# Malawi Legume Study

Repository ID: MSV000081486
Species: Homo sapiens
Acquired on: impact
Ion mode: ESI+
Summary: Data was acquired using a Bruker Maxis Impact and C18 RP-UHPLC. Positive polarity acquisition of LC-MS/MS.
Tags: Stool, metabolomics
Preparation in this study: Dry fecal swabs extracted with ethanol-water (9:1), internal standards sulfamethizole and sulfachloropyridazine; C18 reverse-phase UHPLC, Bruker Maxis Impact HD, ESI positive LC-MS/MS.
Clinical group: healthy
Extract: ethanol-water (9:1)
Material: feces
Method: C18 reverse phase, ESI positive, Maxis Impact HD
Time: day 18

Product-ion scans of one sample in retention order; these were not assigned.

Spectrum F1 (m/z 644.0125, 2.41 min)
peaks = [(116.0700,2),(119.0505,2),(167.0755,2),(283.9853,2),(307.1292,2),(314.1190,2),(339.0030,2),(343.1606,2),(344.0736,2),(371.9689,3),(435.9780,2),(440.0751,2),(493.6043,2),(532.1470,2),(541.9998,2),(545.4175,2),(551.9548,2),(557.0451,2),(572.5824,3),(599.9562,2),(601.8622,3),(602.0211,13),(617.9048,2),(622.0486,3),(641.0065,8),(641.2540,2),(641.9944,3),(644.0117,100)]

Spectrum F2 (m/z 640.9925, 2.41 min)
peaks = [(140.0043,17),(168.0018,21),(171.9528,14),(204.9792,14),(215.0008,14),(235.0989,15),(277.1238,14),(288.9181,17),(297.9916,14),(298.1284,18),(306.0061,16),(307.9535,16),(326.1377,16),(329.0884,20),(331.2355,16),(338.0073,25),(345.1546,21),(380.9534,15),(406.2773,16),(415.9904,14),(485.9808,16),(518.0035,24),(518.3594,14),(541.0020,16),(542.0049,24),(582.0233,16),(602.0259,100),(602.9819,14)]

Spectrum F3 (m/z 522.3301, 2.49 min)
peaks = [(85.0328,7),(183.1552,8),(184.1501,11),(190.0126,7),(197.1300,10),(211.1434,17),(213.1249,16),(215.1401,31),(216.1333,9),(232.9343,7),(254.0601,9),(281.0941,10),(312.1893,68),(331.9598,8),(333.0654,10),(334.0666,7),(337.1079,8),(339.2380,8),(345.1797,14),(352.0751,8),(370.7781,7),(373.0177,7),(376.1369,8),(409.2373,26),(414.1636,11),(472.2166,9),(520.1798,10),(522.3334,100)]

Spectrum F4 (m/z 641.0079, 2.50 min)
peaks = [(138.0562,14),(140.0775,17),(183.0640,16),(184.9848,21),(188.0321,13),(213.1042,18),(225.0835,13),(227.1217,17),(231.8781,20),(259.0593,12),(297.0188,18),(299.1787,14),(321.0151,13),(324.1921,14),(412.2208,13),(462.6931,16),(463.8863,15),(465.6717,13),(491.9460,14),(493.2836,21),(582.0146,14),(602.0198,65),(602.9993,13),(618.7628,17),(622.0247,22),(623.0267,16),(639.2990,13),(641.0010,100)]

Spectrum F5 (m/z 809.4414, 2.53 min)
peaks = [(181.1350,9),(185.0458,18),(199.1106,26),(201.1251,18),(215.1381,57),(216.1552,11),(217.1500,10),(253.8042,10),(267.1615,8),(319.0159,10),(336.2036,10),(364.4455,9),(367.1908,14),(380.0282,8),(383.2339,20),(398.2059,10),(414.5081,11),(451.3903,10),(518.0412,9),(581.3236,22),(622.0190,18),(644.0081,23),(654.5457,8),(677.1177,10),(694.2106,11),(726.0341,9),(750.4507,8),(809.4504,100)]

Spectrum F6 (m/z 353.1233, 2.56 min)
peaks = [(87.0265,14),(107.0470,12),(108.0496,6),(114.0378,14),(115.0176,8),(122.0600,24),(132.0488,5),(133.0301,12),(146.0593,8),(160.0421,68),(162.0549,11),(163.0847,9),(179.0299,6),(187.0515,14),(189.0688,50),(191.0820,7),(199.0508,9),(217.0603,12),(243.0455,11),(255.0430,25),(311.0992,14),(323.1037,86),(324.1104,16),(325.1016,10),(339.1019,8),(340.1337,16),(349.0840,100),(350.0913,20)]

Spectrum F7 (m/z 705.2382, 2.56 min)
peaks = [(115.0422,9),(122.0618,9),(160.0451,19),(162.0588,20),(174.0542,8),(189.0710,24),(255.0972,9),(269.9163,8),(311.1043,23),(312.1083,14),(314.1618,9),(317.0334,8),(323.0991,11),(338.1147,18),(346.2066,9),(348.1004,8),(349.0859,16),(487.1327,8),(496.8590,10),(511.6062,8),(557.1790,8),(582.0467,8),(619.6219,8),(632.2546,8),(644.0173,100),(645.0244,24),(647.0322,7),(703.4034,10)]

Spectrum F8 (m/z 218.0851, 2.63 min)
peaks = [(75.0290,5),(86.0599,10),(86.0919,6),(87.0296,10),(98.0594,14),(104.0518,3),(115.0210,4),(120.9757,4),(133.0296,5),(138.0905,6),(144.0683,25),(144.9803,5),(147.0483,5),(149.0135,4),(154.0666,4),(165.0436,5),(165.1233,6),(175.0583,4),(177.1368,4),(185.0418,4),(188.0665,4),(190.0913,4),(191.0517,6),(193.0726,4),(193.9703,4),(195.0452,6),(215.0607,4),(218.0848,100)]

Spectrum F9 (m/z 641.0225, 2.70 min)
peaks = [(116.0707,25),(167.0108,17),(227.9914,17),(233.0973,24),(267.9453,24),(287.0072,19),(290.9135,19),(303.1013,19),(312.9285,20),(337.0558,17),(338.0119,20),(370.1281,23),(387.0844,19),(395.1592,18),(400.1933,22),(429.2133,21),(459.9242,17),(463.0529,24),(465.1864,46),(470.0933,21),(522.0028,17),(523.7775,18),(531.5377,17),(582.0217,45),(602.0175,100),(630.9925,22),(635.5225,17),(638.6007,24)]

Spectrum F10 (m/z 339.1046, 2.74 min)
peaks = [(87.0261,4),(103.0383,5),(113.0296,5),(121.0270,24),(122.0315,8),(128.0474,5),(131.0489,5),(145.0806,5),(150.0882,6),(157.0646,5),(174.0594,26),(178.0474,14),(189.0474,10),(193.9975,5),(207.0280,5),(249.1482,5),(250.0180,5),(279.0733,6),(291.1039,5),(293.1046,8),(295.0544,6),(297.1141,6),(300.9724,5),(321.0897,11),(333.0126,7),(335.0164,5),(337.1044,100),(339.1004,53)]

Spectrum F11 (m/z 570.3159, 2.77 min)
peaks = [(97.0264,11),(106.9952,11),(128.1016,11),(141.1015,11),(149.0661,12),(152.9872,11),(160.0440,13),(183.0827,16),(229.1552,12),(275.0851,13),(277.1061,11),(284.8630,12),(297.1150,18),(298.1230,12),(303.9496,11),(346.9418,12),(375.0932,20),(409.6534,14),(428.1567,11),(477.1039,18),(488.2315,15),(512.2019,12),(532.9957,19),(544.2728,12),(551.1747,13),(567.3918,11),(568.7495,13),(570.3103,100)]

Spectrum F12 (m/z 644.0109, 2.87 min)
peaks = [(110.9748,2),(149.0635,3),(165.0578,3),(211.0676,3),(229.1535,3),(259.0381,3),(287.9342,3),(292.0862,2),(294.0264,3),(295.0740,2),(314.1737,4),(315.1517,4),(328.0731,2),(353.0552,2),(371.9492,2),(377.0970,3),(518.0071,4),(564.4047,2),(583.0215,3),(592.5576,2),(596.9224,3),(602.0303,9),(621.9778,2),(622.0350,5),(640.3419,2),(641.0081,16),(641.5084,6),(644.0093,100)]

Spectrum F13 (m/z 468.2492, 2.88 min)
peaks = [(119.0492,15),(120.0533,9),(134.0402,11),(144.0665,11),(145.0323,13),(147.0509,18),(148.0480,9),(170.0570,13),(177.0560,44),(215.0828,15),(221.1278,14),(279.1328,10),(292.1974,31),(301.0922,10),(301.9944,9),(302.1088,12),(304.1999,13),(305.1825,15),(311.0001,8),(322.2114,18),(336.1313,9),(391.0611,8),(411.4907,12),(426.4742,9),(430.9805,10),(431.2272,10),(465.8830,14),(468.2559,100)]

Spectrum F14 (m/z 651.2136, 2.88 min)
peaks = [(107.0465,4),(108.0570,5),(128.0511,5),(164.0203,5),(177.0524,5),(189.0692,54),(190.0697,5),(191.0797,5),(204.0885,5),(229.0672,5),(277.0987,5),(306.0921,5),(323.1057,100),(324.1119,16),(337.1044,23),(338.1037,5),(340.1339,86),(341.1358,15),(342.1187,6),(365.0642,9),(382.0869,13),(399.1166,5),(405.1961,5),(441.1169,5),(510.0846,5),(634.1969,16),(636.2155,6),(651.2108,31)]

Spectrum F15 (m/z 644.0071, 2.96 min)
peaks = [(138.0587,5),(195.1138,4),(245.0922,4),(263.9946,4),(269.1635,4),(293.0832,4),(310.9294,4),(313.0584,4),(337.1110,4),(353.0419,4),(355.9623,4),(357.2272,4),(417.0841,4),(426.1580,4),(465.9495,4),(508.0952,4),(522.5395,4),(539.5200,4),(562.0059,6),(563.1437,4),(602.0180,18),(603.0270,10),(622.0284,6),(632.8051,5),(639.5256,4),(640.9972,11),(641.5080,11),(644.0148,100)]

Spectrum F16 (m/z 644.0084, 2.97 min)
peaks = [(97.0278,2),(141.0147,2),(195.1165,2),(228.9105,2),(234.1460,2),(261.8994,2),(312.1897,3),(389.4359,2),(390.9188,3),(455.9842,2),(471.4574,3),(472.9706,2),(537.9911,2),(553.2594,2),(567.1982,2),(582.9387,3),(602.0286,9),(617.9780,2),(622.0249,3),(624.3248,2),(638.9704,2),(640.6038,2),(640.7159,2),(641.0065,12),(641.5081,5),(641.5464,2),(642.0007,3),(644.0128,100)]

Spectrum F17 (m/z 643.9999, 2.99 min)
peaks = [(145.0495,2),(160.0473,2),(170.0834,1),(209.0955,1),(228.0516,1),(229.1550,2),(244.0893,1),(253.9717,2),(270.9763,2),(286.1676,1),(316.1883,3),(371.0851,1),(425.2469,2),(432.0234,1),(500.0007,2),(520.7329,1),(561.1658,2),(582.0242,2),(602.0160,7),(603.0378,2),(635.3362,2),(641.0038,13),(641.3946,2),(641.4988,5),(641.9073,2),(642.3073,2),(642.4910,1),(644.0096,100)]

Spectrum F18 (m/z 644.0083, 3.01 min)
peaks = [(116.0687,4),(145.0212,4),(215.0221,6),(247.9343,6),(302.9821,4),(315.0474,4),(328.9999,4),(332.1951,5),(338.6970,5),(341.1442,4),(357.0930,5),(357.2752,4),(478.3320,8),(481.9457,4),(493.5522,5),(507.9868,4),(533.4077,4),(581.9998,6),(602.0215,11),(625.2710,4),(627.1348,4),(640.8603,4),(641.0063,21),(641.3929,5),(642.0054,6),(642.2320,5),(642.3679,6),(644.0123,100)]

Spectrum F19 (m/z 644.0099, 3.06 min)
peaks = [(177.0553,2),(189.0695,2),(201.0959,2),(223.0802,4),(246.9178,2),(252.1213,2),(274.1456,2),(316.0197,2),(353.1004,2),(356.0789,2),(374.9662,3),(390.0259,2),(412.0669,2),(440.3512,2),(531.4430,2),(542.5344,2),(582.0886,3),(601.9627,2),(602.0280,20),(620.7832,3),(620.9709,2),(637.9639,3),(638.4965,2),(639.0016,2),(641.0066,17),(641.2119,2),(641.4907,5),(644.0132,100)]

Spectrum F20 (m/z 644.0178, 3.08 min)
peaks = [(150.8950,2),(160.0631,2),(204.0878,3),(254.1054,2),(321.9944,2),(381.0140,2),(465.2706,2),(495.5489,2),(495.8632,2),(502.5494,2),(515.8922,2),(518.0112,2),(534.7984,2),(545.5607,2),(552.3292,2),(562.0251,2),(564.5268,2),(582.0225,2),(585.0665,2),(602.0273,7),(603.0276,4),(622.0427,3),(641.0112,17),(641.2403,2),(641.5102,6),(642.0929,2),(642.2108,2),(644.0114,100)]

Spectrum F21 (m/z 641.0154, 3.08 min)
peaks = [(174.0923,74),(189.0917,68),(196.9691,57),(200.9654,53),(240.1378,62),(243.9384,55),(254.9203,58),(255.0798,51),(290.9337,57),(324.8182,53),(337.1450,58),(338.1847,57),(343.1391,57),(357.0807,60),(386.0625,83),(389.9636,62),(464.1905,64),(512.9773,53),(531.2037,64),(539.9965,81),(554.1392,62),(568.5060,75),(583.0283,51),(598.9962,66),(601.2966,53),(602.0052,100),(622.0332,58),(625.5780,53)]

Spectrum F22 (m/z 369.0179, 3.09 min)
peaks = [(137.0555,32),(138.9827,31),(140.9577,32),(200.0886,39),(214.9897,34),(222.0099,49),(227.9253,34),(243.9355,31),(245.0812,36),(245.1778,43),(245.9340,35),(246.1378,34),(247.9312,100),(250.9076,31),(254.9304,51),(267.1133,34),(274.9293,35),(277.9593,40),(296.0178,35),(298.6928,36),(331.1076,56),(333.0202,42),(337.7426,32),(347.9995,35),(348.6627,34),(349.0005,57),(351.0257,43),(354.1855,35)]

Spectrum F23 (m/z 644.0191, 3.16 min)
peaks = [(227.0794,4),(252.9425,6),(257.0750,4),(258.0302,4),(269.9366,4),(272.0791,4),(296.0530,4),(302.0606,4),(322.0525,4),(345.0984,4),(376.9633,5),(409.2370,4),(424.8802,4),(509.9343,4),(529.2342,4),(533.0491,5),(538.0198,4),(540.1558,5),(554.9640,4),(555.7383,4),(561.0477,4),(582.0049,4),(584.1371,4),(602.0207,8),(622.0436,6),(641.0017,18),(641.5218,5),(644.0114,100)]

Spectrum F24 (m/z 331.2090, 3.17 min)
peaks = [(84.0826,2),(85.1009,2),(105.0320,2),(141.0103,4),(144.0648,3),(149.0603,25),(153.0857,2),(177.0036,2),(184.9887,3),(194.0442,4),(203.0799,3),(217.0816,2),(223.0027,2),(240.1464,2),(254.0821,2),(267.1609,3),(267.9079,2),(272.1355,2),(272.7931,3),(286.0213,2),(292.9247,2),(303.0511,3),(306.0453,2),(307.9187,2),(308.9577,2),(325.8969,3),(329.1872,9),(331.2087,100)]

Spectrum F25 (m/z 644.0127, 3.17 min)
peaks = [(137.0529,3),(158.0144,3),(175.0269,3),(215.1523,5),(217.0648,3),(318.7010,4),(334.0840,3),(339.0108,3),(348.7350,3),(358.0624,3),(377.0108,3),(388.8771,3),(427.0862,3),(444.9754,3),(489.0983,6),(490.7565,3),(545.6297,3),(546.5260,3),(554.4562,3),(588.2252,3),(602.0288,15),(603.0247,5),(637.8710,3),(640.9948,18),(641.2268,4),(641.5091,6),(642.0425,5),(644.0107,100)]

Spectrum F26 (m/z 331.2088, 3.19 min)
peaks = [(101.0589,3),(115.0032,2),(129.1047,2),(143.1146,3),(149.0587,11),(167.0508,2),(185.0808,2),(200.1120,2),(207.0105,2),(219.0759,3),(226.0303,4),(232.0482,2),(256.9430,2),(261.0894,3),(265.0912,4),(266.0202,2),(283.0886,3),(285.1981,3),(297.1250,2),(298.0843,3),(301.1464,2),(309.0881,3),(315.1205,3),(326.9093,3),(329.1731,2),(329.1986,14),(331.2100,100)]

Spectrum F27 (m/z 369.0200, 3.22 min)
peaks = [(111.1171,67),(114.0786,60),(119.0844,65),(126.0557,81),(139.0799,56),(171.0238,70),(172.9617,60),(212.9141,65),(215.1741,53),(229.1259,56),(246.8895,53),(247.9369,53),(248.9164,100),(271.0370,72),(273.2535,56),(281.0640,56),(287.9488,60),(291.0855,53),(296.0996,58),(297.9954,74),(302.9435,70),(329.7202,88),(329.9550,88),(335.6661,86),(337.1384,65),(353.3203,91),(357.4359,79),(367.0450,63)]

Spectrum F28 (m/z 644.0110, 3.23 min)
peaks = [(163.0588,2),(169.0966,2),(211.1559,2),(214.0302,2),(246.8675,2),(279.8041,2),(310.9498,2),(320.0848,2),(331.0255,2),(338.9965,2),(343.2144,2),(389.2727,2),(413.9728,2),(466.9844,3),(475.7966,2),(500.3212,2),(500.4925,2),(514.5525,2),(526.2594,2),(545.9727,2),(577.8336,2),(583.1112,2),(599.1776,2),(602.0215,5),(641.0034,20),(641.5010,6),(641.9965,3),(644.0129,100)]

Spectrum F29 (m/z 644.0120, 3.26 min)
peaks = [(110.0612,6),(214.1168,5),(255.0457,5),(262.1412,5),(268.1624,6),(282.1440,6),(288.0879,5),(306.8962,5),(316.9440,5),(324.1042,5),(350.0208,5),(357.0837,6),(361.0104,6),(378.1508,6),(411.0816,5),(430.0371,6),(435.8623,7),(450.1338,6),(450.7522,7),(482.9817,5),(545.5726,8),(582.0406,9),(602.0182,9),(641.0025,16),(641.2796,7),(641.5007,10),(641.9684,7),(644.0120,100)]

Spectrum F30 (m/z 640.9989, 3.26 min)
peaks = [(120.9753,8),(137.0574,8),(206.9607,11),(213.0985,14),(242.7228,12),(247.1389,10),(285.9417,9),(299.1318,10),(310.9605,9),(338.1637,10),(354.1769,19),(364.9489,10),(428.1030,14),(445.2191,13),(455.9819,12),(465.0153,10),(480.7774,8),(501.1877,12),(509.6904,10),(553.0809,11),(561.9973,10),(597.3906,10),(599.0215,10),(602.0234,17),(607.0658,15),(617.9672,10),(626.2376,9),(641.0062,100)]
